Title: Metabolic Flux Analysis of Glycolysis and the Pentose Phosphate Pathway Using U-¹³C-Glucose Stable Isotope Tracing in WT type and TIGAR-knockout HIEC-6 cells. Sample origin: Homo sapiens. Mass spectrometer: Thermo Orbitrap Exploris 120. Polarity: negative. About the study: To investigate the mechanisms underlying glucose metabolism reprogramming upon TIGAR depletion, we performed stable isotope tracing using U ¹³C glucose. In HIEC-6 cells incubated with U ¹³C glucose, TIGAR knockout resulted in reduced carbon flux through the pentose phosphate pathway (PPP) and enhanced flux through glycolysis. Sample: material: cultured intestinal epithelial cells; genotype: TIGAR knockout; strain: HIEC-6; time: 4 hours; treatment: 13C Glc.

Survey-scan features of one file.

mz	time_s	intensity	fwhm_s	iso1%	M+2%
449.1354	21	1.9e5	2	-	-
313.0785	21	1.8e5	2	-	-
234.9758	21	1.3e6	18	-	-
343.1702	21	1.2e6	2	23	-
860.5346	21	1.2e6	2	51	16
841.5024	21	8.9e5	3	58	-
585.2078	21	7.5e5	1	45	-
848.5347	21	7.5e5	2	47	20
482.2263	21	6.8e5	2	-	-
165.0409	21	5.4e5	2	-	-
297.0471	21	4.4e5	3	-	-
161.9136	21	3.5e5	3	-	-
433.2151	21	3.2e5	3	-	-
242.1762	21	3.1e5	2	-	-
219.1754	21	2.8e5	3	-	-
381.2471	21	2.6e5	1	-	-
157.1234	21	1.7e5	3	-	-
163.8403	21	1.8e6	2	-	-
165.8373	21	1.5e6	2	-	-
819.5183	21	1.5e6	3	54	-
135.8948	21	1.2e6	5	7	39
205.1598	21	1.1e6	2	21	-
454.1950	21	9.6e5	2	-	-
114.9341	21	9.1e5	2	-	-
233.1547	21	8.7e5	2	22	-
839.4867	21	8.6e5	3	45	-
301.1661	21	8.4e5	2	13	-
427.2004	21	6.9e5	2	-	-
410.2216	21	6.9e5	2	28	44
118.9269	21	5.5e5	4	-	-
132.9002	21	5.4e5	6	-	-
99.9258	21	4.1e5	4	-	-
393.2777	21	3.8e5	2	38	-
367.2312	21	3.1e5	2	-	-
529.1204	21	2.8e5	1	-	-
453.1968	21	2.7e5	1	-	-
486.2765	21	2.4e5	2	-	-
367.3581	21	2.3e5	2	-	-
513.1220	21	2.0e5	2	-	-
815.4868	21	2.0e5	2	-	-
